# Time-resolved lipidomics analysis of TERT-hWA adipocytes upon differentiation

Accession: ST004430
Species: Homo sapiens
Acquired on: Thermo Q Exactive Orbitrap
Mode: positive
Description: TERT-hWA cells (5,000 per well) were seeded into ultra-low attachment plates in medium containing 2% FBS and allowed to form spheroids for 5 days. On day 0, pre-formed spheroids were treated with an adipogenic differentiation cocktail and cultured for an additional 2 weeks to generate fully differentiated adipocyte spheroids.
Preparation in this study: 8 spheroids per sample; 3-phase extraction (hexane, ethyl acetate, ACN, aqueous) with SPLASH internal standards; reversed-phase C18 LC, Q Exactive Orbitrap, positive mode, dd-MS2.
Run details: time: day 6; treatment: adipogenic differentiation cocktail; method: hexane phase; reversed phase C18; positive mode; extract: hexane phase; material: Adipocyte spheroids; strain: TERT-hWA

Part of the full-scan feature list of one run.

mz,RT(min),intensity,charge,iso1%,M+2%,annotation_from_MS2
724.489,12.08,5.3e5,1,50,12,
744.171,12.13,3.0e5,1,75,54,
324.217,12.26,6.8e5,-,-,-,C18H30NO4+
429.241,12.31,4.1e5,-,-,-,
569.434,12.35,5.3e5,1,36,-,
666.532,12.35,4.8e5,1,41,-,
671.487,12.35,4.5e5,1,40,13,
576.536,12.35,3.4e5,1,48,-,
624.237,12.40,3.2e6,1,61,39,
769.596,12.57,4.0e5,1,55,16,
610.540,12.62,6.1e6,1,39,8,
605.585,12.62,4.3e6,1,38,8,
626.514,12.62,1.3e6,1,39,9,
436.343,12.62,1.3e6,1,28,-,
633.616,12.62,6.5e5,1,40,-,
358.202,12.62,4.8e5,1,25,-,
764.641,12.62,3.9e5,1,50,-,C46H86NO7+
738.625,12.66,5.4e5,1,44,23,
609.534,12.66,4.0e5,-,-,-,
717.565,12.66,3.5e5,1,44,-,
712.609,12.66,3.0e5,1,46,-,
604.579,12.66,2.8e5,-,-,-,
743.580,12.70,5.6e5,1,50,15,
563.444,12.79,9.9e5,1,42,8,
586.520,12.79,4.8e5,1,40,27,
558.488,12.88,1.4e6,1,35,8,
369.352,12.88,8.2e5,1,27,5,
548.505,12.93,2.4e8,1,39,8,
475.415,12.93,8.2e6,1,33,7,
531.478,12.93,3.8e6,1,37,7,
419.352,12.93,1.9e6,1,33,7,C27H47O3+
492.441,12.93,6.2e5,1,41,-,C31H58NO3+
590.552,12.93,4.0e5,1,36,-,
535.474,12.93,3.0e5,1,47,-,
576.535,12.97,2.6e7,1,40,8,
569.433,12.97,1.5e7,1,39,8,
553.459,12.97,8.7e6,1,38,8,
562.520,12.97,1.6e6,1,31,10,
703.472,12.97,9.2e5,1,59,-,
407.295,12.97,7.2e5,1,31,-,
804.592,12.97,3.8e5,1,68,-,
548.435,12.97,2.8e5,-,-,-,
758.222,13.06,4.7e6,1,70,55,
734.479,13.20,4.6e5,1,53,14,
762.510,13.20,3.6e5,1,55,-,
716.468,13.24,2.9e5,1,32,-,
643.528,13.29,5.8e5,1,45,9,
638.572,13.29,4.7e5,1,49,13,C39H76NO5+
565.567,13.33,8.1e6,1,39,8,C36H73N2O2+
587.549,13.33,4.1e6,1,39,8,
610.625,13.33,2.6e6,1,42,9,
666.688,13.33,4.7e5,1,47,13,
603.523,13.33,3.7e5,1,38,-,
617.512,13.42,6.2e5,1,36,-,
612.557,13.42,3.5e5,1,45,-,DG 34:1; C37H70O5 [M+NH4]+
529.463,13.47,6.6e5,1,40,-,
698.256,13.64,5.4e6,1,67,50,
654.568,13.96,5.7e5,1,41,-,C39H72O6 [M+NH4]+
659.523,13.96,4.1e5,1,45,-,
771.612,13.96,3.9e5,1,49,13,
766.657,13.96,3.3e5,1,52,16,C46H88NO7+
832.241,14.18,2.0e6,1,81,65,
429.241,14.18,5.9e5,1,26,7,
647.460,14.22,5.7e7,1,46,11,
701.410,14.22,4.1e5,1,44,11,
685.437,14.22,4.0e5,1,49,11,
780.593,14.27,1.3e6,1,56,17,
808.625,14.27,7.4e5,1,62,18,
785.548,14.27,7.2e5,1,61,17,
801.523,14.27,6.9e5,1,48,19,
868.589,14.45,6.3e5,1,75,23,
873.544,14.45,4.4e5,1,57,19,
778.578,14.58,4.5e6,1,59,-,
806.609,14.58,2.1e6,1,56,-,
783.533,14.58,1.8e6,1,57,-,
799.507,14.58,1.1e6,1,56,-,
761.551,14.58,3.0e5,1,56,28,
841.690,14.63,3.6e5,1,51,-,
772.275,14.81,2.5e6,1,73,57,
593.599,14.85,1.4e6,1,44,9,
615.581,14.85,7.3e5,1,46,9,
638.657,14.89,4.1e5,1,47,10,
734.631,14.98,3.0e5,1,50,15,TG 42:3; C45H80O6 [M+NH4]+
682.599,15.07,3.3e5,1,47,-,TG 38:1; C41H76O6 [M+NH4]+
670.612,15.07,2.8e5,1,50,-,
906.261,15.21,7.3e5,1,84,75,
644.596,15.53,2.9e5,1,47,-,
622.615,15.53,2.7e5,1,35,-,Cer 40:1;O2; C40H79NO3 [M+H]+
798.626,15.66,5.8e5,1,55,17,
803.581,15.66,3.8e5,1,53,-,
751.625,15.75,2.8e6,1,54,15,
773.607,15.75,1.5e6,1,53,14,
796.683,15.75,1.0e6,1,60,21,
733.614,15.75,4.5e5,1,51,16,
864.766,15.75,2.7e5,1,59,-,
846.294,15.84,5.8e5,1,79,61,
799.507,15.84,4.1e5,1,57,22,
778.578,15.84,4.0e5,1,56,13,
869.721,15.84,3.7e5,1,54,-,
783.534,15.84,3.1e5,1,57,-,
